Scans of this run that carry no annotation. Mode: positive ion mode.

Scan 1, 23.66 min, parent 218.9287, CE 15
116.0506=0.227 119.9697=0.333 131.9044=0.242 132.9046=0.242 133.9129=0.348 135.8676=0.348 140.9088=0.788 142.9078=0.227 143.9436=0.227 145.9154=0.303 149.9031=0.288 150.9188=0.773 151.9234=1.000 152.0463=0.379 156.8860=0.242 157.8979=0.394 157.9331=0.288 163.0892=0.455 173.0924=0.273 190.9943=0.439 207.0369=0.773 217.0849=0.273

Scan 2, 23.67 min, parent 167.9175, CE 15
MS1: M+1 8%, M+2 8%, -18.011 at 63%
112.0238=0.476 112.9145=0.571 112.9535=0.881 116.9337=0.424 139.9603=0.690 140.8393=1.000 151.9149=0.405

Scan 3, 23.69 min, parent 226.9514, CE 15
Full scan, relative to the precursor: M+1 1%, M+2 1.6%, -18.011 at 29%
115.9000=0.122 132.9012=0.642 132.9057=1.000 139.8656=0.520 149.9060=0.675 150.8745=0.130 150.9135=0.415 151.0422=0.211 151.9056=0.171 156.8226=0.171 156.8900=0.398 161.8401=0.138 166.9268=0.179 167.9170=0.186 167.9217=0.350 168.9293=0.325 169.8708=0.154 171.9336=0.252 173.9196=0.130 193.9017=0.187 201.1506=0.138 215.0814=0.122

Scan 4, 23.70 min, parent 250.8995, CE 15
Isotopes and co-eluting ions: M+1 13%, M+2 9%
116.9295=0.627 123.0925=0.824 132.9052=0.941 137.9056=0.392 149.9057=0.755 150.9149=0.784 151.9013=0.333 152.8610=0.471 152.9034=0.333 153.9196=1.000 162.9099=0.569 167.1632=0.412 168.0058=0.451 175.8995=0.451 184.9287=0.412 188.9909=0.333 192.0822=0.431 194.9043=0.608 209.9234=0.333 234.9378=0.471 235.0932=0.333 241.2144=0.373

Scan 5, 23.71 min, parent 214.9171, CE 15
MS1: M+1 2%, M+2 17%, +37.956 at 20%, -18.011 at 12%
101.9586=0.329 108.0786=0.271 119.9687=0.643 122.9543=0.229 132.9059=1.000 135.9059=0.257 136.9063=0.843 140.9196=0.283 150.9237=0.271 155.0878=0.400 157.9204=0.400 164.9330=0.514 189.9867=0.214 206.8398=0.286

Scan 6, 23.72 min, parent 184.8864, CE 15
100.8861=0.228 100.9564=0.394 101.9630=0.228 122.9712=0.273 132.9020=0.409 136.9081=0.379 149.9046=1.000 150.9188=0.273 167.9165=0.318 169.0798=0.273

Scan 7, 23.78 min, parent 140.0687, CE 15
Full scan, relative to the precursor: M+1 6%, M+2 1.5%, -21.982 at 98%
128.9503=1.000 137.3106=0.574

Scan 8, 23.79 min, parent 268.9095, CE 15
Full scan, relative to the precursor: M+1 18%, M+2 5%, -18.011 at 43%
122.9478=0.317 130.8962=0.350 138.8787=0.333 138.9160=0.367 149.9012=0.383 150.9161=0.533 157.8868=0.583 160.0738=0.483 171.8562=0.417 184.8632=0.350 192.8673=0.335 194.8796=0.367 207.0929=1.000 208.8879=0.350 208.9007=0.332 209.8731=0.333 210.8790=0.567 211.8800=0.600 219.8978=0.467 224.9108=0.567 227.8812=0.383 240.8320=0.417

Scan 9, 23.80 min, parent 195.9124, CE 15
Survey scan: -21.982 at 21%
120.9547=0.647 123.9485=0.719 132.9021=0.281 133.9118=0.281 134.9012=0.263 136.9296=0.474 138.9500=0.263 140.8963=0.314 149.9061=0.608 149.9120=0.587 156.9610=0.649 174.9843=1.000

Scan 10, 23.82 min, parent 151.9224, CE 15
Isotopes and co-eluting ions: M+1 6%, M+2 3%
113.9613=0.822 113.9653=1.000 117.0803=0.797 128.8430=0.911 144.1315=0.752

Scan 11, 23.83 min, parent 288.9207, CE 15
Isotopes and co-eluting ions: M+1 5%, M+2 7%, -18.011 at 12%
128.8706=1.000 140.9538=0.198 144.8673=0.250 145.9001=0.276 184.8838=0.310 186.8799=0.293 186.9008=0.224 199.8473=0.414 200.8985=0.241 209.8762=0.198 209.9064=0.276 210.8735=0.692 210.8823=0.265 211.8710=0.224 214.8567=0.259 214.8655=0.191 228.8918=0.224 229.8813=0.379 232.8297=0.198 233.8347=0.310 251.8971=0.216 286.8338=0.224

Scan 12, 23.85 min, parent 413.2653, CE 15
210.8828=0.406 214.9129=0.375 249.8297=0.266 264.7952=0.359 265.7979=0.328 267.8447=0.578 269.8058=0.500 296.8221=0.266 298.8013=0.781 306.7944=0.328 310.2586=0.328 325.7838=0.797 326.7984=0.453 333.8249=0.312 335.2867=0.719 351.3965=0.297 353.2969=1.000 354.7765=0.281 355.8094=0.453 356.8018=0.328 369.7722=0.375 374.8152=0.562

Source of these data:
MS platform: Waters SYNAPT G2-S
